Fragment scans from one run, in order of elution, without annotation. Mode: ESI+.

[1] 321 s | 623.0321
#质荷比,相对强度
287.9485,41
289.9429,60
291.9390,42
331.9541,96
351.9606,75
353.9556,36
393.9706,201
395.9687,39
413.9758,135
415.9720,130
416.9628,36
455.9874,179
457.9840,53
475.9926,205
477.9894,350
478.9888,42
540.0061,897
541.0092,109
558.0175,312
559.0199,39
623.0328,999

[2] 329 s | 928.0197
#质荷比,相对强度
104.0507,39
110.0732,54
136.0598,92
156.0128,98
166.0611,45
171.1501,40
173.1366,38
229.1533,61
261.1189,57
285.0249,129
287.0152,56
292.1076,64
307.0036,999
308.0083,191
309.0006,321
327.0074,70
330.9815,64
358.9917,39
359.1890,43
377.0007,67
379.0064,55
480.2306,41
537.0820,42
546.2584,41
606.9769,78
608.9793,72
624.9949,145
625.9976,146
626.9921,149
627.9832,93
628.3766,45
643.6517,44
644.0145,83
644.9929,46
786.3382,41
834.3094,39

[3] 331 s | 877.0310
#质荷比,相对强度
102.0529,44
130.0706,48
199.1078,50
228.1308,70
244.1262,52
256.0995,46
285.0233,136
307.0020,999
308.0039,301
308.9982,378
309.9439,62
309.9942,51
310.1143,47
335.1405,51
362.9530,48
369.2061,50
493.1865,66
547.7372,45
550.0732,59
594.2762,46
677.9524,50
785.9158,50
803.0585,46

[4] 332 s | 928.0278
#质荷比,相对强度
108.0334,42
140.0694,54
173.0822,37
229.1517,46
231.0401,40
259.0917,40
265.1385,43
274.0932,88
284.1290,58
301.1342,40
307.0053,999
308.0049,226
308.9982,325
310.0083,42
310.9984,39
321.1267,46
325.0332,35
327.0095,47
344.1825,48
358.1589,38
445.1847,36
452.1607,54
555.7028,39
624.9970,69
626.0027,50
627.0139,61
644.0270,205
645.0202,36
690.2932,36
699.6480,35
722.1335,35
924.2905,57

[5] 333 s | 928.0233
#质荷比,相对强度
129.1022,90
136.0578,93
153.0580,54
156.0084,55
184.1236,59
232.0642,55
244.1335,85
249.1152,73
273.1320,50
274.0879,103
275.0896,52
292.1067,56
307.0024,999
308.0051,124
308.9990,278
310.0203,46
323.1408,52
325.0172,63
356.1932,57
362.1558,49
440.2455,47
579.1531,50
581.3151,61
589.2471,54
625.0054,49
625.2809,48
629.2578,48
644.0201,152
645.0075,95
798.2850,54

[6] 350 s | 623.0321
#质荷比,相对强度
287.9482,39
289.9425,54
290.9272,46
291.9390,37
311.9463,38
329.9561,45
331.9528,127
333.9483,37
351.9601,78
353.9556,43
373.9614,44
393.9703,217
413.9763,142
415.9707,128
455.9865,184
457.9825,65
475.9942,221
477.9888,376
478.9886,60
540.0054,999
541.0089,117
558.0164,303
559.0197,39
623.0309,993

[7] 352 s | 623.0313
#质荷比,相对强度
269.9375,34
287.9486,34
289.9428,65
290.9268,44
291.9391,41
331.9534,125
333.9479,35
351.9590,85
353.9542,44
373.9617,42
393.9701,249
395.9636,39
413.9769,155
415.9707,143
455.9863,184
457.9825,80
475.9924,204
477.9885,400
478.9902,45
540.0052,999
541.0082,96
558.0146,330
559.0173,34
623.0303,955

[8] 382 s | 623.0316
#质荷比,相对强度
269.9371,42
287.9464,42
289.9438,58
291.9383,37
329.9570,39
331.9531,121
351.9603,83
353.9540,39
373.9635,39
393.9704,234
395.9655,41
413.9776,153
415.9716,129
455.9871,203
457.9829,65
475.9934,230
477.9890,369
478.9861,45
540.0058,999
541.0094,116
558.0164,312
559.0214,43
623.0316,931

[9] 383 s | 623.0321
#质荷比,相对强度
125.9923,40
269.9365,36
287.9478,47
289.9444,73
290.9273,40
291.9386,37
329.9586,34
331.9554,95
333.9521,37
351.9615,75
353.9585,63
373.9634,45
393.9702,247
395.9667,51
413.9767,138
415.9728,126
455.9870,202
457.9838,56
475.9935,224
477.9889,354
478.9904,44
540.0062,999
541.0092,128
558.0181,309
623.0317,966

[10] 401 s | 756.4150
#质荷比,相对强度
129.1019,277
148.0410,97
159.0923,111
176.0383,999
183.0794,130
187.1431,85
189.0842,94
199.1809,136
200.1043,183
201.1242,352
219.0790,265
228.1703,113
229.0654,178
229.1172,294
244.0929,310
246.0907,188
247.0734,578
264.1030,383
265.1023,106
284.1592,131
286.1449,135
298.1007,113
311.1410,142
315.1294,119
342.2032,129
357.1256,175
375.1355,340
409.1431,88
426.1585,101
472.1463,189
473.1354,210
490.1604,631
491.1620,233
575.2501,107
585.2385,85
603.2404,187

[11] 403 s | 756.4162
#质荷比,相对强度
129.1017,172
147.1140,95
159.0914,101
176.0379,999
187.1425,103
189.0859,92
199.1802,98
200.1021,241
201.1244,394
215.1381,88
219.0795,220
227.1750,91
228.1717,91
229.1191,207
244.0923,247
247.0739,661
264.1013,426
275.2095,113
284.1588,190
286.1406,141
298.1033,103
311.1350,149
315.1283,155
342.2029,128
357.1235,185
357.1731,116
375.1317,331
376.2574,89
426.1592,120
472.1514,175
473.1445,116
490.1597,757
491.1604,201
575.2463,98
585.2365,95
603.2403,233

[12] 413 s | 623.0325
#质荷比,相对强度
125.9918,35
269.9380,40
287.9481,36
289.9438,75
290.9275,37
291.9384,40
311.9466,35
329.9569,35
331.9520,100
333.9499,36
351.9609,79
352.9449,34
353.9552,62
393.9701,229
395.9694,49
413.9762,162
415.9727,143
455.9872,190
457.9834,59
475.9940,228
477.9895,371
478.9873,45
540.0057,987
541.0074,121
558.0157,330
559.0176,45
623.0323,999

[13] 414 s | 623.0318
#质荷比,相对强度
287.9469,45
289.9433,66
291.9409,37
331.9543,85
333.9482,42
351.9578,75
353.9544,41
373.9639,37
393.9701,225
395.9662,47
413.9779,131
415.9726,133
455.9867,208
457.9835,68
475.9933,248
477.9887,390
478.9913,47
540.0059,999
541.0071,127
558.0162,335
559.0200,42
623.0316,947

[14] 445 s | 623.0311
#质荷比,相对强度
125.9912,36
269.9373,37
287.9463,43
289.9417,68
291.9383,52
311.9479,41
322.1052,705
323.1078,133
329.9589,40
331.9539,100
351.9597,99
353.9533,53
373.9644,45
391.9748,32
393.9705,226
395.9684,40
411.9800,34
413.9768,139
415.9712,124
455.9879,203
457.9834,61
475.9948,191
477.9893,403
478.9883,50
540.0052,999
541.0102,120
558.0178,323
559.0204,38
623.0323,972

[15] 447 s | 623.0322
#质荷比,相对强度
287.9480,46
289.9441,71
290.9272,35
291.9374,45
311.9465,37
322.1036,141
329.9558,37
331.9544,111
351.9587,91
353.9563,51
371.9693,41
373.9631,45
393.9701,215
413.9766,119
415.9715,135
455.9880,210
457.9836,65
475.9936,215
477.9890,385
478.9869,36
540.0059,999
541.0085,116
558.0167,336
559.0162,38
623.0311,955

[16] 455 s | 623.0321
#质荷比,相对强度
125.9911,34
269.9369,45
287.9458,45
289.9418,53
290.9264,42
291.9402,37
329.9586,37
331.9526,114
351.9603,85
352.9431,37
353.9555,48
373.9628,40
393.9701,247
395.9673,43
413.9767,141
415.9713,158
455.9864,209
457.9837,66
475.9939,232
477.9891,437
478.9799,37
540.0067,999
541.0101,126
558.0167,334
559.0239,38
623.0323,958

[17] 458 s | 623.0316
#质荷比,相对强度
125.9922,37
269.9367,36
287.9498,48
289.9430,82
290.9249,51
291.9401,51
309.9485,41
311.9480,34
331.9541,135
333.9482,40
351.9608,83
353.9569,53
373.9640,42
393.9727,188
395.9692,33
413.9772,159
415.9737,132
455.9861,196
457.9813,75
475.9937,210
477.9886,388
478.9900,35
540.0062,999
541.0089,120
558.0159,337
559.0228,46
623.0311,912

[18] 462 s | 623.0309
#质荷比,相对强度
125.9918,37
269.9377,47
289.9429,63
290.9286,58
291.9393,49
329.9579,52
331.9525,142
333.9503,37
351.9594,87
353.9550,43
373.9663,43
393.9706,239
395.9683,40
413.9773,158
415.9728,146
455.9876,204
457.9844,76
475.9959,220
477.9889,411
478.9839,53
540.0065,999
541.0110,121
558.0172,349
559.0188,40
623.0328,977

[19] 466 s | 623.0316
#质荷比,相对强度
287.9437,38
289.9423,73
291.9416,34
309.9532,41
331.9536,116
351.9595,103
353.9549,58
373.9642,37
391.9756,35
393.9713,202
413.9792,137
415.9719,134
416.9548,36
455.9857,189
457.9791,70
475.9913,218
477.9887,398
478.9925,42
540.0057,999
541.0099,127
558.0142,323
559.0142,35
623.0305,964

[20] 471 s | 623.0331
#质荷比,相对强度
269.9362,50
274.9323,35
287.9485,41
289.9432,74
291.9407,35
311.9477,38
331.9546,116
333.9496,38
336.1199,97
351.9609,77
352.9457,34
353.9571,47
373.9628,44
393.9705,212
395.9663,41
413.9755,169
415.9728,161
455.9867,178
457.9850,67
475.9944,214
477.9885,426
478.9828,58
540.0052,999
541.0083,121
558.0151,324
559.0181,50
623.0314,962

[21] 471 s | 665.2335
#质荷比,相对强度
151.0393,26
197.1267,26
223.0544,25
245.0371,26
253.1339,23
260.1197,24
299.0166,25
336.1193,999
337.1262,177
338.1263,30
340.1635,24
349.3507,35
352.0958,170
353.0942,25
366.1658,25
372.1715,29
601.3010,23
622.0344,44
622.2942,24

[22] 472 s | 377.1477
#质荷比,相对强度
183.0201,24
201.0984,22
268.0959,120
269.1050,25
286.1098,57
287.1058,39
308.0885,30
336.1205,999
337.1242,210
338.1281,34

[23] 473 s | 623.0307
#质荷比,相对强度
269.9368,52
274.9330,33
287.9458,42
289.9424,58
329.9591,39
331.9532,112
333.9512,37
336.1187,73
351.9606,75
352.9478,36
373.9648,37
393.9713,200
395.9658,39
413.9768,138
415.9728,155
455.9857,202
457.9843,45
475.9923,197
477.9893,344
478.9897,35
540.0059,999
541.0061,101
558.0161,309
559.0187,52
623.0317,960

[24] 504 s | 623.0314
#质荷比,相对强度
125.9907,34
204.9718,31
269.9385,53
274.9336,31
287.9459,35
289.9430,66
290.9266,40
291.9384,38
311.9477,37
331.9532,116
351.9573,72
352.9464,31
353.9531,44
373.9619,42
391.9715,33
393.9699,215
395.9664,38
413.9786,136
415.9710,127
455.9850,178
457.9830,63
475.9922,190
477.9890,369
478.9867,32
540.0048,999
541.0067,107
558.0153,293
623.0295,860

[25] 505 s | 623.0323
#质荷比,相对强度
125.9909,34
269.9360,45
287.9475,38
289.9435,64
290.9250,34
291.9394,40
329.9572,45
331.9522,122
351.9590,88
353.9540,45
373.9643,60
393.9701,220
395.9648,39
413.9748,149
415.9719,148
455.9870,215
457.9802,60
475.9925,280
477.9890,371
478.9850,41
540.0052,999
541.0090,118
558.0168,333
559.0204,37
623.0310,912

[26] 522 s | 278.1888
#质荷比,相对强度
117.0679,70
121.0286,60
129.0727,93
135.1180,59
149.0230,999
191.0837,79
192.1051,50
196.0617,60
199.0833,58
205.1041,73
218.1052,152
233.1297,112
234.1090,53
278.1855,56

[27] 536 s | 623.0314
#质荷比,相对强度
247.9340,40
269.9373,43
287.9484,44
289.9430,74
290.9313,35
291.9422,48
329.9616,43
331.9557,113
333.9506,43
351.9592,83
353.9546,46
373.9649,41
393.9717,229
395.9688,39
413.9763,145
415.9714,143
455.9885,197
457.9841,64
475.9942,216
477.9912,400
478.9895,48
540.0059,992
541.0069,107
558.0176,309
559.0217,38
623.0317,999

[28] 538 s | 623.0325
#质荷比,相对强度
287.9481,39
289.9444,70
290.9278,44
291.9379,37
329.9574,44
331.9533,94
333.9496,39
351.9612,85
353.9552,42
373.9626,43
391.9753,34
393.9700,215
395.9680,42
413.9779,143
415.9737,137
455.9858,181
457.9832,64
475.9929,228
477.9895,326
478.9888,40
540.0070,999
541.0101,108
558.0174,332
559.0193,36
623.0312,909

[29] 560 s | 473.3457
#质荷比,相对强度
130.0774,53
136.0554,54
137.1322,66
153.0545,64
176.0404,58
203.0213,59
219.9340,57
229.1497,101
238.9566,54
265.1109,81
278.1834,61
304.2701,54
361.1707,69
473.3428,999

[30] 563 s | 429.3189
#质荷比,相对强度
121.1026,32
123.0815,58
123.1170,34
125.0700,45
137.0744,90
147.1114,45
155.0182,64
156.0220,43
157.0117,41
161.1364,37
169.0317,36
171.0160,265
182.1294,44
183.0962,35
189.0141,68
202.9769,50
208.0954,32
221.1733,40
223.0989,31
237.1508,33
266.2262,37
311.3025,38
333.0799,39
368.2754,31
385.2249,32
387.2007,51
427.2466,49
429.3194,999

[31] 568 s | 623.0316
#质荷比,相对强度
204.9745,36
269.9366,43
287.9482,45
289.9420,72
290.9278,40
291.9377,39
292.9235,36
309.9507,33
311.9482,34
329.9590,42
331.9532,138
333.9499,42
351.9592,78
352.9457,35
353.9551,52
373.9639,42
391.9749,39
393.9710,243
395.9681,40
413.9754,153
415.9726,133
416.9598,34
455.9876,195
457.9819,62
475.9937,238
477.9897,386
478.9879,41
540.0059,999
541.0092,126
558.0167,331
559.0213,41
623.0319,940

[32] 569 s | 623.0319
#质荷比,相对强度
287.9486,40
289.9433,78
291.9373,36
329.9572,39
331.9531,86
333.9509,41
351.9610,77
353.9540,48
373.9627,36
393.9702,208
413.9765,129
415.9722,122
455.9872,194
457.9833,58
475.9931,217
477.9893,396
478.9895,45
540.0051,998
541.0071,104
558.0166,330
559.0174,40
623.0314,999

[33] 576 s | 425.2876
#质荷比,相对强度
107.0868,21
111.0826,26
119.0843,20
149.0243,30
152.9971,18
171.0111,18
193.0783,27
201.0637,19
203.1150,20
216.0728,18
243.1411,18
262.0499,18
279.1532,19
281.1402,21
324.3256,36
337.2030,20
364.1685,34
423.2288,27
425.2866,999

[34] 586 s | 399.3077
#质荷比,相对强度
118.0794,29
133.0686,34
139.0767,30
153.0037,31
161.1327,61
166.0894,32
188.0274,28
194.0844,33
215.1145,31
247.0255,30
291.1686,62
292.1768,33
336.2270,129
337.2355,61
357.1512,28
397.2741,31
399.3071,999

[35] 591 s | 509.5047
#质荷比,相对强度
114.0563,32
116.0724,41
135.0074,42
135.1152,36
211.9943,29
226.2196,201
227.2130,38
240.2471,32
253.2663,141
254.2492,999
255.1337,36
255.2517,123
256.2626,62
267.0079,33
271.2739,87
281.2890,128
282.2790,897
283.1225,73
283.2765,169
299.3061,116
300.3125,51
310.3112,215
419.1956,31
449.1750,28
469.3707,38

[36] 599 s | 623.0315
#质荷比,相对强度
269.9378,44
287.9479,46
289.9447,74
291.9380,40
311.9478,38
329.9576,46
331.9537,128
351.9592,89
352.9460,37
353.9561,59
373.9633,46
393.9710,235
395.9652,47
413.9766,161
415.9728,142
455.9876,214
457.9845,67
475.9928,243
477.9898,397
478.9866,54
540.0065,977
541.0070,117
558.0161,354
559.0198,47
623.0325,999

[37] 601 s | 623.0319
#质荷比,相对强度
274.9348,38
287.9473,41
289.9425,56
291.9378,41
331.9532,95
351.9593,82
353.9550,42
373.9655,40
393.9704,194
395.9658,45
413.9764,139
415.9708,120
455.9873,169
457.9819,51
475.9928,226
477.9894,346
478.9897,40
540.0053,928
541.0089,110
558.0169,312
559.0212,43
623.0306,999

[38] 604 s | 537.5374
#质荷比,相对强度
135.1127,28
137.0585,23
159.0753,25
249.1400,24
256.2618,31
281.2944,161
282.2800,999
283.2838,329
284.2925,48
298.0951,22
299.0605,26
299.3066,83
300.3069,56
310.3234,24
311.2909,44
479.2212,26

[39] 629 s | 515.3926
#质荷比,相对强度
132.1036,159
138.0885,82
187.1162,58
313.0390,97
515.3937,999

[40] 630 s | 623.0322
#质荷比,相对强度
269.9372,40
289.9432,74
290.9261,36
329.9549,35
331.9529,116
333.9510,43
351.9599,89
353.9582,49
373.9631,38
393.9707,201
395.9650,37
413.9778,134
415.9716,161
455.9879,231
457.9848,44
475.9929,195
477.9893,405
478.9889,54
540.0059,999
541.0076,103
558.0176,362
559.0201,37
623.0321,962

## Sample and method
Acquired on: maXis
Preparation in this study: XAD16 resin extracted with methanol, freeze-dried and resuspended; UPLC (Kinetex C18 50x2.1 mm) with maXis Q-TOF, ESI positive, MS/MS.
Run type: standard
Material: sulfonamide standard mix
Method: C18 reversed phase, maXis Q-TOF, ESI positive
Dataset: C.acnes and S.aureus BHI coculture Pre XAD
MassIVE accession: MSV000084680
